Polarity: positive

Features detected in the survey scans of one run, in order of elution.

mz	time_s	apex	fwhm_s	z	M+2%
143.966	866	8.1e1	5	-	-
145.963	866	3.6e1	7	-	-
113.965	867	1.7e1	7	-	-
528.235	867	6.1e0	5	-	-
526.529	867	2.3e1	9	-	-
578.210	867	1.7e1	3	-	-
497.485	867	1.5e1	4	-	-
101.008	867	1.4e1	5	-	-
574.529	868	2.2e1	10	-	-
546.487	868	1.9e1	4	-	-
589.602	868	1.0e1	3	-	-
184.992	868	8.8e1	3	-	-
594.612	868	2.8e1	5	-	-
115.968	868	2.8e1	10	-	-
142.988	869	1.9e1	4	-	-
596.568	869	1.4e1	3	-	-
552.569	870	3.9e1	4	-	-
538.551	870	3.5e1	5	-	-
647.619	870	1.5e1	4	-	-
592.586	870	3.4e1	8	-	-
576.546	870	2.9e1	4	-	-
494.485	871	4.4e1	7	-	-
580.594	871	3.6e1	4	-	-
144.988	871	1.9e1	5	-	-
521.471	871	1.3e1	4	-	-
548.512	871	2.5e1	4	-	-
367.199	872	1.3e1	4	-	-
548.523	872	3.2e1	5	-	-
579.536	872	2.1e1	6	-	-
611.639	872	1.2e1	6	-	-
546.529	873	2.5e1	4	-	-
143.002	873	1.9e1	4	-	-
561.542	873	1.5e1	5	-	-
125.977	873	1.5e1	8	-	-
184.992	873	9.3e1	8	-	-
658.694	873	1.3e1	4	-	-
243.891	874	4.6e1	10	-	-
510.505	874	3.9e1	5	-	-
538.533	874	3.4e1	3	-	-
633.612	874	1.9e1	7	-	-
385.291	874	7.9e0	3	-	-
111.523	874	6.4e1	25	-	-
522.506	874	4.7e1	5	-	-
585.485	874	9.1e0	4	-	-
143.967	875	7.2e1	4	-	-
509.508	875	2.2e1	4	-	-
144.983	875	2.2e1	6	-	-
539.562	875	1.4e1	7	-	-
110.021	876	2.6e1	9	-	-
632.664	876	2.0e1	5	-	-
143.963	876	7.6e1	4	-	-
534.507	876	4.4e1	7	-	-
566.584	876	4.1e1	4	-	-
495.493	876	2.6e1	5	-	-
628.593	876	2.4e1	5	-	-
440.428	876	2.0e1	6	-	-
125.969	876	1.4e1	4	-	-
182.970	877	9.4e1	22	-	-
100.509	877	6.1e1	6	-	-
622.628	877	3.2e1	3	-	-
532.496	878	4.2e1	9	1	-
504.466	878	3.5e1	8	-	-
526.524	878	2.9e1	3	-	-
638.314	879	3.0e1	5	-	-
716.694	879	8.7e0	3	-	-
730.717	879	8.1e0	6	-	-
184.996	880	8.5e1	5	-	-
476.441	880	1.6e1	3	-	-
520.490	880	4.9e1	7	-	-
284.930	880	2.2e1	5	-	-
658.612	880	1.5e1	4	-	-
143.967	881	7.2e1	5	-	-
243.894	881	5.4e1	5	-	-
619.580	881	2.1e1	4	-	-
100.014	881	2.0e1	7	-	-
482.485	881	6.1e1	5	-	-
494.476	881	5.5e1	4	-	-
141.981	882	5.7e1	4	-	-
468.460	882	4.5e1	10	-	-
518.483	882	4.4e1	5	-	-
580.590	882	3.5e1	4	-	-
490.464	882	2.6e1	6	-	-
643.620	882	1.1e1	5	-	-
549.538	882	1.8e1	7	-	-
245.884	883	2.5e1	5	-	-
536.527	883	4.9e1	5	-	-
157.002	883	1.4e1	4	-	-
291.879	883	8.1e0	4	-	-
243.892	884	6.7e1	8	-	-
564.562	884	6.4e1	3	-	-
588.572	884	3.7e1	4	-	-
125.972	884	9.1e0	4	-	-
510.503	884	5.8e1	8	-	-
594.609	884	5.1e1	4	-	-
606.612	884	4.6e1	5	-	-
128.958	884	1.1e1	5	-	-
110.976	884	6.2e0	7	-	-
468.451	885	3.3e1	4	-	-
621.613	885	2.4e1	4	-	-
552.538	885	4.5e1	3	-	-
142.993	885	3.4e1	4	-	-
154.980	885	1.8e1	8	-	-
493.461	885	1.8e1	4	-	-
450.396	885	8.7e0	4	-	-
590.569	886	3.9e1	14	-	-
633.598	886	2.2e1	3	-	-
524.524	886	5.8e1	3	-	-
141.001	886	5.4e1	8	-	-
636.661	886	3.7e1	4	-	-
544.503	886	3.1e1	4	-	-
470.477	886	3.1e1	8	-	-
624.628	886	2.5e1	5	-	-
667.694	886	1.7e1	4	-	-
593.604	887	2.5e1	3	-	-
114.013	887	1.7e1	4	-	-
480.462	887	4.9e1	2	-	-
658.630	887	3.0e1	5	-	-
144.995	887	2.5e1	6	-	-
577.556	887	2.1e1	5	-	-
585.559	887	1.5e1	5	-	-
101.970	887	8.9e0	3	-	-
145.962	888	3.4e1	7	-	-
533.516	888	2.4e1	5	-	-
629.585	888	1.4e1	3	-	-
476.455	888	1.2e1	4	-	-
553.550	889	2.3e1	6	-	-
541.571	889	1.7e1	4	-	-
506.480	889	5.4e1	6	-	-
578.575	889	5.1e1	7	-	-
588.568	890	3.9e1	2	-	-
137.971	890	2.8e1	8	-	-
158.977	890	2.0e1	2	-	-
603.578	890	1.8e1	4	-	-
454.446	890	2.9e1	4	-	-
598.521	890	1.5e1	4	-	-
147.959	890	1.2e1	3	-	-
562.552	891	5.2e1	4	1	-
636.616	891	4.6e1	4	-	-
478.441	891	2.4e1	5	-	-
648.641	891	4.2e1	5	-	-
561.515	891	2.5e1	4	-	-
593.581	892	3.2e1	7	-	-
526.534	893	5.2e1	9	-	-
137.968	893	2.6e1	4	-	-
589.524	893	1.8e1	6	-	-
457.365	893	1.3e1	4	-	-
101.006	893	1.0e1	4	-	-
534.508	893	6.3e1	5	-	-
540.547	893	5.6e1	7	-	-
468.458	893	4.5e1	11	-	-
511.504	893	2.1e1	4	-	-
680.708	893	2.0e1	4	-	-
111.521	894	9.1e1	13	-	-
604.587	894	6.3e1	16	-	-
101.072	894	4.1e1	21	-	-
146.978	894	1.2e1	4	-	-
141.988	894	8.0e1	7	-	-
482.478	894	6.0e1	10	-	-
576.560	894	6.0e1	3	-	-
532.490	894	5.5e1	12	-	-
559.513	894	2.2e1	5	-	-
522.511	895	9.0e1	6	-	-
648.660	895	5.6e1	7	-	-
518.478	895	5.1e1	3	-	-
512.536	895	4.8e1	4	-	-
100.015	895	4.0e1	8	-	-
524.525	896	8.1e1	4	-	-
506.484	896	6.0e1	6	-	-
606.607	896	5.6e1	3	-	-
632.626	896	5.1e1	9	-	-
241.898	896	2.1e1	5	-	-
100.955	896	1.1e1	4	-	-
225.008	896	2.3e1	9	-	-
548.519	897	7.6e1	4	-	-
510.517	897	7.1e1	3	-	-
579.561	897	3.1e1	4	-	-
114.018	897	2.4e1	4	-	-
546.515	897	6.3e1	6	-	-
142.997	897	5.3e1	3	-	-
492.468	897	4.7e1	4	-	-
565.559	897	3.8e1	9	-	-
588.553	897	3.7e1	4	-	-
552.550	898	6.8e1	5	-	-
526.543	898	5.4e1	7	-	-
602.575	898	4.4e1	6	-	-
144.990	898	4.3e1	4	-	-
525.527	898	3.8e1	4	-	-
478.439	898	3.6e1	14	-	-
472.495	898	1.6e1	5	-	-
671.663	898	1.6e1	4	-	-
223.996	899	9.6e1	10	-	-
578.579	899	8.0e1	3	-	-
664.674	899	3.7e1	8	-	-
452.434	899	2.7e1	9	-	-
157.000	899	2.0e1	5	-	-
146.983	899	1.9e1	7	-	-
468.467	899	4.4e1	4	-	-
243.892	900	6.2e1	6	-	-
572.541	900	4.7e1	3	-	-
644.631	900	4.3e1	5	-	-
702.698	900	2.7e1	3	-	-
645.656	900	2.4e1	3	-	-
677.702	900	2.1e1	5	-	-
538.545	900	9.2e1	9	-	-
523.511	900	5.0e1	5	-	-
110.024	900	3.8e1	5	-	-
659.643	900	2.4e1	6	-	-
112.976	900	1.5e1	5	-	-
548.530	901	8.0e1	5	-	-
564.556	901	7.8e1	9	-	-
494.476	901	7.2e1	4	-	-
658.623	901	3.8e1	3	-	-
113.964	901	2.4e1	11	-	-
183.975	901	2.3e1	4	-	-
573.538	901	2.1e1	4	-	-
616.590	902	4.9e1	3	-	-
101.969	902	1.9e1	4	-	-
147.957	902	1.2e1	4	-	-
590.577	902	7.3e1	5	-	-
586.540	902	5.0e1	5	-	-
705.715	902	1.7e1	4	-	-
512.521	903	5.8e1	3	-	-
591.569	903	3.7e1	4	-	-
563.527	903	3.1e1	4	-	-
584.504	903	2.7e1	4	-	-
626.605	903	2.3e1	7	-	-
483.506	903	2.2e1	6	-	-
188.984	903	1.4e1	5	-	-
574.548	903	8.0e1	7	-	-
138.979	903	4.2e1	8	-	-
690.674	903	2.6e1	5	-	-
667.678	903	2.5e1	5	-	-
519.475	903	2.3e1	6	-	-
578.570	904	9.3e1	9	-	-
143.000	904	4.4e1	7	-	-
558.506	904	3.3e1	3	-	-
768.715	904	1.1e1	5	-	-
634.639	904	6.7e1	7	-	-
590.562	904	6.5e1	3	-	-
568.584	904	6.3e1	8	-	-
659.662	904	1.8e1	2	-	-
422.384	904	1.7e1	5	-	-
567.588	905	3.9e1	5	-	-
649.657	905	3.4e1	5	-	-
504.450	905	3.3e1	4	-	-
621.626	905	3.2e1	5	-	-
110.020	905	3.1e1	6	-	-
617.580	905	3.1e1	2	-	-
672.644	905	3.0e1	3	-	-
673.664	905	2.4e1	3	-	-
102.508	905	1.6e1	7	-	-
527.565	905	3.6e1	4	-	-
647.634	905	3.3e1	5	-	-
626.684	905	2.2e1	3	-	-
113.967	905	1.8e1	5	-	-
700.731	905	1.3e1	3	-	-
522.513	906	1.0e2	4	-	-
592.598	906	9.3e1	7	-	-
526.534	906	7.1e1	4	-	-
544.501	906	4.2e1	4	-	-
144.990	906	5.6e1	6	-	-
101.012	906	4.2e1	9	-	-
284.919	906	3.1e1	6	-	-
103.961	906	1.8e1	5	-	-
115.968	907	6.6e1	17	-	-
142.995	907	5.6e1	8	-	-
629.610	907	2.8e1	4	-	-
620.626	907	7.2e1	4	-	-
596.632	907	6.2e1	3	-	-
630.611	907	5.7e1	8	-	-
484.490	907	5.0e1	14	-	-
480.473	907	4.7e1	5	-	-
101.509	907	4.5e1	11	-	-
658.632	908	5.8e1	6	-	-
551.552	908	4.8e1	6	-	-
110.021	908	4.3e1	18	-	-
114.019	908	2.6e1	7	-	-
671.626	908	2.5e1	4	-	-
140.955	908	1.2e1	3	-	-
606.615	908	8.5e1	5	-	-
482.482	908	6.7e1	5	-	-
537.520	908	5.8e1	3	-	-
567.545	908	2.8e1	4	-	-
496.490	909	9.2e1	17	-	-
588.562	909	7.0e1	5	-	-
515.353	909	3.2e1	4	-	-
147.949	909	1.6e1	5	-	-
635.637	909	4.7e1	5	-	-
664.681	909	4.4e1	4	-	-
675.653	909	3.7e1	6	-	-
543.562	909	1.3e1	4	-	-
594.592	910	7.9e1	5	-	-
624.651	910	5.6e1	6	-	-
617.589	910	2.6e1	3	-	-
144.986	910	7.5e1	7	-	-
506.480	910	7.2e1	9	-	-
593.581	910	4.6e1	5	-	-
137.967	910	2.7e1	4	-	-
582.601	911	7.4e1	16	-	-
511.513	911	4.6e1	7	-	-
146.987	911	4.2e1	5	-	-
117.961	911	2.5e1	5	-	-
639.663	911	2.4e1	3	-	-
113.523	911	2.1e1	6	-	-
510.517	911	1.0e2	5	-	-
223.999	911	9.4e1	11	-	-
622.633	911	7.6e1	6	-	-
525.521	911	6.1e1	6	-	-
572.520	911	5.4e1	4	-	-
113.970	911	2.4e1	13	-	-
131.537	911	1.1e1	3	-	-
604.590	912	8.9e1	5	-	-
588.564	912	7.4e1	4	-	-
115.970	912	6.2e1	17	-	-
575.547	912	4.3e1	4	-	-
553.541	912	4.1e1	5	-	-
688.672	912	3.0e1	5	-	-
716.686	912	2.3e1	6	-	-
661.662	912	4.3e1	8	-	-
663.676	912	3.6e1	11	-	-
469.475	912	2.3e1	3	-	-
626.537	912	2.2e1	4	-	-
125.972	912	1.8e1	8	-	-
186.002	912	1.6e1	5	-	-
101.975	912	1.3e1	5	-	-
554.568	913	8.5e1	6	-	-
616.590	913	6.2e1	8	-	-
313.913	913	3.3e1	4	-	-
486.508	913	3.2e1	4	-	-
514.565	913	2.6e1	3	-	-
241.890	913	2.4e1	2	-	-
103.958	913	2.2e1	5	-	-
167.991	913	1.6e1	4	-	-
512.533	913	9.0e1	3	-	-
114.018	913	4.2e1	4	-	-
146.993	913	3.8e1	9	-	-
471.344	913	3.6e1	4	-	-
657.628	913	2.4e1	4	-	-
590.580	914	8.3e1	3	-	-
589.560	914	4.0e1	5	-	-
483.473	914	3.4e1	5	-	-
117.965	914	3.1e1	5	-	-
560.523	914	9.3e1	12	-	-
532.497	914	7.0e1	12	-	-
678.683	914	4.3e1	4	-	-
658.645	915	6.0e1	4	-	-
142.997	915	5.5e1	6	-	-
484.490	915	5.4e1	5	-	-
673.657	915	3.3e1	4	-	-
691.718	915	2.5e1	5	-	-
481.447	915	2.0e1	5	-	-
516.447	915	2.7e1	4	-	-
499.528	915	2.6e1	4	-	-
258.903	915	1.1e1	4	-	-
512.524	916	9.5e1	14	-	-
494.479	916	8.4e1	8	-	-
602.577	916	7.5e1	4	-	-
676.695	916	5.5e1	7	-	-
509.498	916	5.2e1	6	-	-
621.627	916	4.5e1	3	-	-
136.024	916	1.9e1	6	-	-
592.591	916	1.0e2	7	-	-
471.332	916	4.0e1	5	-	-
584.490	916	2.8e1	8	-	-
168.001	916	1.9e1	4	-	-
244.913	916	1.6e1	5	-	-
632.618	917	8.5e1	9	-	-
115.967	917	6.5e1	5	-	-
567.570	917	5.8e1	3	-	-
102.505	917	1.2e1	4	-	-
101.512	917	3.8e1	4	-	-
692.710	917	3.6e1	4	-	-
588.557	918	9.3e1	6	-	-
523.513	918	6.8e1	13	-	-
664.676	918	6.5e1	6	-	-
670.622	918	3.9e1	4	-	-
454.443	918	2.8e1	7	-	-
622.639	918	9.3e1	4	-	-
546.517	918	8.4e1	3	-	-
630.596	918	6.3e1	4	-	-
427.315	918	5.1e1	3	-	-
114.026	918	2.2e1	6	-	-
559.143	919	8.4e1	6	-	-
506.483	919	7.4e1	5	-	-
100.014	919	6.6e1	29	-	-
345.250	919	4.7e1	4	-	-
642.605	919	4.6e1	4	-	-
561.140	919	4.5e1	2	-	-
634.648	919	8.1e1	4	-	-
551.545	919	6.9e1	4	-	-
635.636	919	5.4e1	5	-	-
514.542	919	3.3e1	6	-	-
478.458	919	3.1e1	3	-	-
730.691	919	2.1e1	4	-	-
713.698	919	1.7e1	3	-	-
526.542	920	9.7e1	8	-	-
144.991	920	7.8e1	8	-	-
633.616	920	4.5e1	4	-	-
167.993	920	1.6e1	5	-	-
731.707	920	1.6e1	8	-	-
